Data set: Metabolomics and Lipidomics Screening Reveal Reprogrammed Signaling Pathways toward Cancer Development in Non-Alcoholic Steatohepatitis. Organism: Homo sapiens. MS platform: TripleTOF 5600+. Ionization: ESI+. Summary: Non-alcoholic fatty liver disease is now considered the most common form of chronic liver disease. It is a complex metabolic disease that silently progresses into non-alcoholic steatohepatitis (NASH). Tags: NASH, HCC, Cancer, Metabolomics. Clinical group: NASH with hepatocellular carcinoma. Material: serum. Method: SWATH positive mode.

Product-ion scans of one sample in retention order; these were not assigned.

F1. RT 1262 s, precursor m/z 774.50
184.071,36 185.074,7 309.277,4 737.449,8 738.451,5
756.542,8 757.544,5 758.565,100 759.570,61 760.573,24
761.576,7 767.502,8 768.486,4 770.515,5

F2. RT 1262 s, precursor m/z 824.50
184.074,35 309.281,20 761.455,17 804.548,52 805.549,31
806.570,85 807.575,45 808.583,47 809.584,28 810.554,19
818.515,21 820.526,100 821.537,55 822.539,36

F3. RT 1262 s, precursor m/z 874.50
309.279,34 599.509,100 600.509,44 601.507,26 855.567,46
859.534,48 860.532,29 861.519,27 862.562,33 869.497,36
870.570,68 871.072,49 871.568,62 872.547,31

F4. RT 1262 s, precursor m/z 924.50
625.523,65 901.537,100 903.540,92 904.572,96 906.651,76
911.632,64 913.509,77 913.616,68 914.002,65 914.539,75
914.601,85 915.106,68 919.489,88 922.526,70

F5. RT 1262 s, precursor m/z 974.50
517.276,40 525.282,55 541.266,43 545.297,41 739.503,44
955.620,45 957.560,53 957.691,43 958.045,54 958.624,100
961.610,72 964.712,97 965.714,64 969.565,59

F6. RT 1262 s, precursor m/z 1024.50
567.279,53 569.304,49 587.305,55 739.507,86 1000.581,48
1001.593,48 1004.577,58 1006.658,86 1007.633,72 1012.618,45
1014.683,55 1016.701,52 1017.622,100 1021.636,49

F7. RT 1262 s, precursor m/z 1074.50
739.513,52 1050.679,42 1051.671,53 1052.623,48 1055.764,48
1057.586,41 1057.701,58 1058.681,66 1059.706,41 1062.696,56
1063.654,99 1064.664,43 1066.644,53 1067.668,100

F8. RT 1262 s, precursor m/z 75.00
50.016,5 53.002,20 53.039,6 54.006,3 58.066,5
59.049,100 60.047,10 60.081,3 61.029,9 61.041,3
65.040,5 69.044,9 70.066,9 73.066,5

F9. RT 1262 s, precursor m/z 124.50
58.066,53 59.050,71 59.072,23 65.039,40 72.081,14
73.064,25 77.039,17 91.054,19 107.073,14 108.080,20
114.091,17 118.087,100 121.027,30 122.096,19

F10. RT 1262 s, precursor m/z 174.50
81.070,15 102.091,24 117.063,14 121.029,13 123.085,14
135.105,19 149.023,44 158.097,16 158.156,100 159.092,16
159.157,18 161.101,13 163.127,13 170.093,16

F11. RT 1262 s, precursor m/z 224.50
93.067,17 95.084,19 133.100,20 135.116,18 145.099,21
149.023,100 159.065,27 161.096,20 177.053,26 205.158,76
206.171,22 217.106,21 219.174,29 220.179,52

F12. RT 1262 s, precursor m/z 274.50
57.070,3 67.055,2 81.070,3 95.085,3 121.028,4
149.024,100 150.028,11 201.047,3 205.086,7 245.230,3
251.201,2 256.301,4 263.240,4 270.280,5

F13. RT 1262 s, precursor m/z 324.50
135.118,72 139.005,56 147.079,85 151.099,69 157.011,62
245.226,58 263.236,78 277.219,55 295.265,61 304.300,57
305.240,55 313.262,100 317.114,58 319.285,68

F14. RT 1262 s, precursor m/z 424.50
333.274,19 357.277,31 375.292,31 387.320,26 389.319,18
401.309,21 403.317,22 405.334,31 407.324,20 413.304,100
414.306,42 415.286,56 419.312,21 421.332,23

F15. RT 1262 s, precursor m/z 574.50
279.234,50 535.402,32 550.365,35 551.370,56 555.355,48
557.375,100 558.377,33 559.400,100 559.469,54 560.405,40
561.412,39 562.427,46 563.428,34 571.341,54

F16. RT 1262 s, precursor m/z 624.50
601.395,56 603.417,79 604.390,70 605.421,67 606.423,44
610.183,60 611.318,47 613.328,60 614.484,100 615.344,43
615.467,64 617.399,78 619.414,90 621.411,52

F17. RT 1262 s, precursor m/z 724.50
184.072,86 185.077,31 540.469,4 664.465,6 680.442,15
681.440,7 682.448,4 701.556,100 702.558,72 703.564,34
704.568,12 711.483,6 713.491,6 716.479,4

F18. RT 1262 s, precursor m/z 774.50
184.073,37 185.075,5 309.280,4 737.456,8 738.451,4
756.554,7 757.558,6 758.569,100 759.573,61 760.576,25
761.576,9 766.567,4 767.503,7 770.522,5

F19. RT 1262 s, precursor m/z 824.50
184.074,43 309.281,24 761.455,19 804.544,51 805.553,31
806.572,93 807.575,52 808.585,56 809.592,34 810.592,18
818.524,18 820.528,100 821.535,51 822.542,33

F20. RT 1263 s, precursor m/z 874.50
309.283,31 599.502,100 600.504,47 603.535,38 850.541,23
855.548,31 857.565,28 859.531,80 860.529,26 863.568,28
869.498,29 870.565,79 871.080,29 871.567,34

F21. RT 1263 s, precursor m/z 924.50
529.291,58 625.516,45 627.528,66 901.502,50 905.520,48
907.491,39 912.611,38 913.522,67 914.023,52 914.593,55
915.100,100 915.573,55 919.579,39 924.499,38

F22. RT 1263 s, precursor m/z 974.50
527.308,58 563.317,59 739.521,74 952.625,80 954.568,68
956.633,70 957.561,73 958.577,100 964.714,87 965.679,72
968.677,59 969.639,99 971.586,67 971.683,60

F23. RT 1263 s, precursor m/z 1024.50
529.341,51 545.308,48 553.330,56 569.312,60 571.337,60
573.359,53 613.329,55 739.536,54 1001.581,61 1007.665,100
1008.703,50 1010.531,50 1016.667,69 1022.637,47

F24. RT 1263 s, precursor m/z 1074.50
559.402,56 573.351,68 597.347,62 613.325,59 1051.636,53
1053.658,59 1054.618,53 1057.689,83 1058.681,50 1061.657,48
1064.676,61 1067.627,100 1071.648,50 1072.581,52

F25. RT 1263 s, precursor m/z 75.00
51.025,3 53.002,21 53.039,4 55.053,4 59.049,100
60.051,8 60.085,3 61.027,11 65.038,3 69.044,4
70.065,6 72.079,2 73.063,4

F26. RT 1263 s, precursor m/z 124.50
58.066,26 59.049,100 65.038,38 72.081,17 73.066,28
77.039,19 91.052,14 93.055,14 107.070,16 108.080,18
118.086,74 121.027,28 121.080,17 122.095,24

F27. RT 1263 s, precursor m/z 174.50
102.091,17 105.072,12 107.084,20 133.062,12 135.106,18
149.022,48 158.095,13 158.152,100 159.156,15 161.100,14
162.111,15 163.120,15 171.147,14 172.095,12

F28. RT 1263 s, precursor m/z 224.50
67.054,18 95.088,16 121.029,19 133.102,16 135.117,19
145.099,26 149.021,85 158.024,17 159.066,16 161.093,17
205.159,100 217.103,21 219.174,24 220.183,26

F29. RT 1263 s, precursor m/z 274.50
57.070,3 67.055,3 81.070,4 95.086,4 121.030,3
121.101,3 149.024,100 150.027,14 205.085,8 245.228,3
251.201,4 256.300,5 263.237,5 270.280,4

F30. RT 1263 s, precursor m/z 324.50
95.086,32 121.102,32 139.004,46 147.082,43 151.096,35
157.015,32 185.096,30 289.281,37 304.301,100 305.132,34
305.251,32 309.240,32 315.244,31 319.285,42

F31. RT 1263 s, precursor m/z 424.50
333.277,27 357.278,46 375.291,44 377.303,29 385.311,23
387.319,31 389.312,22 403.321,40 405.333,33 413.304,100
414.306,40 415.282,67 419.312,26 421.332,28

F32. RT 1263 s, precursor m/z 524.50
389.339,40 475.378,40 493.388,73 501.392,100 502.395,42
503.316,72 505.328,80 507.354,57 509.378,54 511.397,39
513.354,46 515.372,50 519.405,96 520.406,44

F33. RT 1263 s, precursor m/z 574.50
279.232,50 519.401,33 550.354,37 550.625,35 551.357,54
555.351,47 557.374,96 558.374,34 559.396,100 559.464,50
560.400,38 562.424,36 563.420,38 571.335,69

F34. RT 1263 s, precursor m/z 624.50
601.392,50 603.409,69 604.393,80 605.416,66 606.448,44
610.178,63 611.320,65 613.324,77 614.484,91 615.465,77
617.408,100 619.403,72 620.412,50 621.408,69

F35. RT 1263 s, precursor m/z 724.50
184.072,80 185.076,11 540.471,4 664.466,6 680.438,15
681.445,8 682.441,4 701.557,100 702.561,67 703.567,31
704.569,10 711.485,5 713.486,4 719.569,4

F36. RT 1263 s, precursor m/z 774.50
184.073,35 185.076,6 737.450,7 738.455,4 756.555,8
757.558,6 758.571,100 759.575,58 760.581,23 761.584,6
766.567,5 767.510,6 768.517,3 770.519,4

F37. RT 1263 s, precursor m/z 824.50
184.074,41 309.281,22 761.450,17 804.545,52 805.545,28
806.571,92 807.576,52 808.589,56 809.589,35 810.583,16
818.525,23 820.530,100 821.535,57 822.535,33

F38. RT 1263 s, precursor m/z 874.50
309.279,38 599.504,100 600.504,55 851.552,33 855.529,65
856.533,48 859.518,52 864.565,37 867.514,33 869.505,57
870.491,57 870.564,76 871.067,51 871.571,44

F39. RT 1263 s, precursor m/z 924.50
309.277,44 515.260,45 627.541,51 739.519,44 901.534,92
907.561,60 909.555,44 910.469,44 913.510,100 914.599,61
915.102,83 915.592,50 917.597,46 920.478,59

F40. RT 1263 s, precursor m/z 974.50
541.262,39 567.282,45 571.332,63 820.533,56 957.549,60
958.039,79 958.547,46 958.612,57 963.602,47 964.720,100
965.621,46 965.724,43 969.649,58 971.636,39

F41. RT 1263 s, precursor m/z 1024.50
571.342,66 739.521,92 1001.580,100 1002.584,50 1004.664,61
1005.551,57 1005.627,52 1007.663,84 1008.630,84 1009.504,55
1013.565,71 1013.708,73 1017.541,57 1018.658,48

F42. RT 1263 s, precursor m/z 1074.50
571.336,68 613.333,67 739.521,58 796.534,62 1053.676,63
1057.660,100 1058.701,58 1059.627,64 1061.690,69 1065.512,87
1067.589,58 1068.676,83 1070.637,93 1071.689,70

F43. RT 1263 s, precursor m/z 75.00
51.023,2 53.001,19 53.038,4 58.877,3 59.049,100
60.051,6 60.083,2 61.034,15 65.037,3 69.044,7
70.064,8

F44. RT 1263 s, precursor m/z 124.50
58.064,69 59.049,85 59.069,19 65.037,38 72.079,22
73.064,25 77.037,26 81.069,16 93.057,18 107.078,16
114.088,16 118.085,100 121.030,41 122.093,23

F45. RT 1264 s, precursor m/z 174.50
91.055,10 93.069,10 102.089,15 109.100,11 135.044,17
149.023,43 158.095,21 158.155,100 159.158,15 162.114,21
165.090,9 168.052,9 171.094,9 172.096,11

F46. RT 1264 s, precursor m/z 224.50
67.054,14 81.070,19 95.086,17 107.085,14 133.101,20
145.098,16 149.023,82 159.063,31 175.146,14 203.140,14
205.160,100 217.109,14 219.176,29 220.183,25

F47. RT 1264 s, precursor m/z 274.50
57.071,2 67.055,2 81.070,3 95.086,2 121.029,4
149.024,100 150.027,12 201.048,2 205.088,6 251.205,2
254.247,2 256.299,5 263.237,3 270.282,5

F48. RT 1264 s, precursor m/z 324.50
95.084,66 139.002,100 147.079,74 151.098,84 157.013,77
253.216,56 263.234,53 277.221,54 289.272,48 293.216,49
304.301,83 305.129,57 311.257,52 319.278,67

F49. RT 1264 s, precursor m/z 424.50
333.280,45 357.281,69 359.291,34 375.292,67 387.324,35
401.307,37 403.323,50 405.336,40 413.308,99 414.307,58
415.286,100 417.315,39 419.320,36 421.332,49

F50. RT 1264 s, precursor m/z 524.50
389.343,39 475.382,38 493.390,63 501.394,93 502.399,40
503.318,61 505.329,68 507.355,50 509.374,52 513.358,42
515.371,44 517.386,46 519.405,100 520.409,46

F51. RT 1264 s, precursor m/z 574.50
279.232,35 519.401,29 551.356,38 555.346,36 557.370,76
558.379,29 559.396,100 559.464,39 560.397,42 561.410,33
562.422,41 563.428,31 570.453,31 571.336,49

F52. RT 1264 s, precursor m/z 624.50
309.275,43 601.392,64 603.405,81 604.386,61 605.418,73
607.445,47 610.179,57 611.325,79 613.324,79 614.480,100
615.455,73 617.386,91 619.397,79 621.402,57

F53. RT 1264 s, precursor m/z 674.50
184.073,100 459.280,8 653.444,19 654.442,13 658.507,30
659.410,9 659.509,15 660.474,9 661.412,14 663.427,18
664.433,9 665.435,11 667.438,10 670.465,10

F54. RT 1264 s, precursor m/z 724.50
184.073,94 185.078,16 309.283,4 664.469,7 680.443,14
681.444,7 701.560,100 702.562,79 703.566,35 704.566,12
705.554,4 711.485,4 713.500,6 719.575,5

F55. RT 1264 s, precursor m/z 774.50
184.074,37 185.078,7 309.281,4 737.452,10 756.553,6
757.545,6 758.571,100 759.575,61 760.579,22 761.577,8
766.572,5 767.503,8 768.526,5 770.515,5

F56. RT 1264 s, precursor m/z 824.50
184.072,44 309.277,29 804.544,56 805.030,20 805.546,29
806.567,100 807.570,50 808.579,59 809.585,29 811.522,16
818.507,18 820.523,100 821.528,55 822.526,32

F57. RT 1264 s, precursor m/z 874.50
309.278,26 599.502,96 600.498,48 739.520,25 855.538,38
856.548,26 859.529,50 860.528,30 861.519,34 862.553,32
869.481,31 870.556,100 871.073,37 871.564,45

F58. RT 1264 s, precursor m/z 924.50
625.523,69 627.540,77 901.516,100 902.529,56 903.556,51
904.549,54 906.532,64 909.558,77 913.513,78 914.593,86
915.091,91 915.592,83 919.593,59 922.590,47

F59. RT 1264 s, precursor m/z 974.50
527.304,51 559.395,55 595.328,70 739.512,69 954.538,52
954.642,53 957.564,100 958.055,58 958.636,87 964.711,97
968.551,57 968.703,50 969.576,59 971.552,67

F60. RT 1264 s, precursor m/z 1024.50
531.335,69 533.383,65 537.406,88 567.298,74 571.321,81
575.368,100 1001.643,75 1005.665,64 1009.531,82 1010.581,72
1011.658,91 1012.688,76 1014.570,69 1021.654,94

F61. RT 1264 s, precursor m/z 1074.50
615.348,75 739.507,92 796.516,58 1051.677,96 1052.677,67
1054.465,66 1055.667,100 1057.552,63 1059.608,56 1061.661,65
1062.694,61 1063.573,71 1065.556,54 1070.648,74

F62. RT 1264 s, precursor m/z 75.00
51.022,3 52.026,3 53.000,14 53.037,5 55.051,3
59.048,100 60.050,9 61.030,11 65.038,4 67.050,3
69.044,13 70.066,3 72.079,4

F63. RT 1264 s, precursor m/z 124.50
55.053,15 58.064,29 59.048,98 65.037,34 70.064,17
73.064,27 79.053,19 91.054,16 106.060,16 108.080,14
114.091,14 118.085,100 121.027,24 122.094,25

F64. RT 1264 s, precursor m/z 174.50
93.065,13 102.092,16 118.088,11 121.030,14 135.044,14
135.097,17 149.024,40 152.143,17 158.100,18 158.155,100
159.155,11 162.114,17 163.040,12 170.099,14

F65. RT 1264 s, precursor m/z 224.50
67.055,17 93.071,18 95.086,22 119.084,19 121.102,17
131.085,17 145.101,25 149.025,84 159.069,23 205.158,100
217.106,28 219.174,18 220.182,28 221.160,16

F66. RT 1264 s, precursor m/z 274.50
57.069,3 67.054,3 81.070,3 95.085,3 121.027,4
121.100,3 135.115,2 149.023,100 150.025,14 205.085,8
251.204,3 256.297,6 268.260,2 270.278,4

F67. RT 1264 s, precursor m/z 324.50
133.092,49 139.001,100 147.080,48 151.095,66 157.012,44
161.131,46 231.170,59 277.221,44 297.244,45 304.301,82
311.255,61 313.281,51 317.111,69 319.290,70

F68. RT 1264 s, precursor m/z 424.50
333.278,32 357.282,54 375.298,56 385.311,30 389.322,31
401.314,30 403.332,53 405.337,45 413.308,100 414.307,42
415.289,85 417.326,30 419.316,40 421.337,44

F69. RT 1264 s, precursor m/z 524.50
389.343,45 475.387,41 493.392,59 501.396,96 503.322,54
505.334,61 507.355,50 509.362,54 511.396,42 513.357,48
515.375,49 517.392,50 519.407,100 520.413,44

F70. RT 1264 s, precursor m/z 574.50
279.233,25 519.407,27 537.415,25 550.359,20 550.632,21
551.348,29 555.351,27 557.371,54 558.377,20 559.396,100
560.400,34 562.421,30 570.457,22 571.341,35

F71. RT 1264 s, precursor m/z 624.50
601.402,49 603.407,77 604.398,61 605.425,56 606.444,45
607.443,48 610.184,53 611.330,57 613.335,71 614.485,100
615.460,75 617.372,51 619.404,63 621.410,52

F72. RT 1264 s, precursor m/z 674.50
184.074,100 650.463,7 653.442,20 654.444,9 655.435,6
657.369,6 658.510,27 659.396,9 659.515,13 661.405,13
663.420,15 664.438,9 665.428,12 670.463,6

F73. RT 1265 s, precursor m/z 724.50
184.073,83 185.077,13 309.279,3 540.484,3 664.467,5
680.443,11 681.444,5 701.559,100 702.561,65 703.565,33
704.572,9 716.483,3 719.568,6 720.568,3

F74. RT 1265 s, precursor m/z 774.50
184.073,36 185.076,6 309.279,4 737.455,8 738.454,5
756.551,6 757.564,7 758.565,100 759.569,58 760.575,22
761.575,7 766.564,4 767.500,5 770.521,4

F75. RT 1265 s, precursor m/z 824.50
184.073,43 309.279,23 761.443,19 804.543,51 805.543,25
806.566,91 807.569,58 808.579,62 809.583,36 810.556,20
818.525,22 820.522,100 821.529,57 822.529,41

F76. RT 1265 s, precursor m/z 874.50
309.278,27 599.505,100 600.508,38 855.544,52 857.540,29
859.538,56 860.527,38 862.583,36 866.543,33 869.494,29
870.561,85 871.078,51 871.566,53 872.560,26

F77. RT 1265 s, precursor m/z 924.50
521.260,47 625.523,60 627.532,63 901.533,60 904.516,93
905.523,64 906.586,50 909.516,76 913.509,100 914.528,81
914.591,66 915.097,68 915.598,57 919.467,75

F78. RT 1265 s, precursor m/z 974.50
547.308,79 597.360,73 951.624,73 952.649,66 955.558,70
957.570,100 958.047,53 958.556,81 958.654,60 959.650,72
961.634,64 964.626,64 964.714,91 967.617,70

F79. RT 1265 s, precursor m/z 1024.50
541.262,68 543.272,49 545.315,43 613.324,48 739.512,66
741.519,43 1005.619,60 1006.664,42 1007.658,100 1009.500,43
1009.664,47 1013.451,44 1017.362,45 1017.600,52

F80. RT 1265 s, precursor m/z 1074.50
577.420,73 597.356,71 613.328,85 1052.770,69 1054.695,81
1061.711,74 1063.549,87 1063.616,85 1065.615,100 1065.700,87
1066.781,94 1068.766,70 1069.612,67 1071.639,75

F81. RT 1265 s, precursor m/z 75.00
50.015,2 53.002,7 53.037,9 55.053,5 58.867,4
59.048,100 60.052,8 60.076,3 61.028,12 69.044,9
70.064,4

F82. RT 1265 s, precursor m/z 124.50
55.054,14 58.064,37 59.048,87 61.038,14 65.037,25
72.080,18 73.063,20 77.038,17 79.054,16 91.054,14
118.085,100 119.086,16 121.028,32 122.097,25

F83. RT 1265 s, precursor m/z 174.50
73.066,13 93.067,10 95.084,10 102.093,10 115.053,10
117.063,12 118.078,9 149.024,36 157.093,10 158.097,17
158.155,100 161.101,11 162.116,14 163.041,12

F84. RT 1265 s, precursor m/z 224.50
81.070,19 91.052,15 95.084,16 105.069,15 109.100,15
133.099,20 149.022,80 159.062,15 167.106,16 177.128,17
205.157,100 207.168,19 219.171,15 220.178,21

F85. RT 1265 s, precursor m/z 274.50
57.070,3 67.055,3 81.070,4 95.086,3 121.028,4
135.118,2 149.024,100 150.026,12 201.046,2 205.087,8
251.200,3 256.300,4 263.235,3 270.279,5

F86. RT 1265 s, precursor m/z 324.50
95.084,43 107.079,43 109.100,40 139.003,62 151.098,47
157.012,66 213.160,40 263.237,44 279.232,70 281.243,47
304.302,83 305.128,41 311.259,100 312.259,44

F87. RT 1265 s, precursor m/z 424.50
333.278,44 357.282,81 359.296,42 375.293,85 385.313,50
401.313,46 403.325,62 405.334,51 413.306,94 414.306,52
415.284,100 416.286,44 419.317,52 421.335,70

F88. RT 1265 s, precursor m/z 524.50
389.343,52 475.381,49 491.373,40 493.388,60 501.393,99
502.398,42 503.312,56 505.331,65 507.355,46 513.357,49
515.372,55 517.389,36 519.404,100 520.409,50

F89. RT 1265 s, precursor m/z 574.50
279.232,33 537.417,19 550.629,18 551.360,37 555.354,31
557.371,53 559.399,100 560.405,33 561.407,22 562.423,28
563.428,20 569.309,19 570.456,32 571.341,36

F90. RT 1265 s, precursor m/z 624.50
601.393,54 603.408,71 604.395,50 607.446,43 609.312,44
610.185,52 613.334,72 614.486,100 615.350,37 615.479,70
617.377,50 619.408,65 620.432,40 621.413,51

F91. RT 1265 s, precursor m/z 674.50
184.074,100 459.282,8 651.427,10 653.444,20 655.407,10
657.378,10 658.512,33 659.503,18 661.411,14 662.426,10
663.423,15 664.437,12 665.431,16 667.418,8
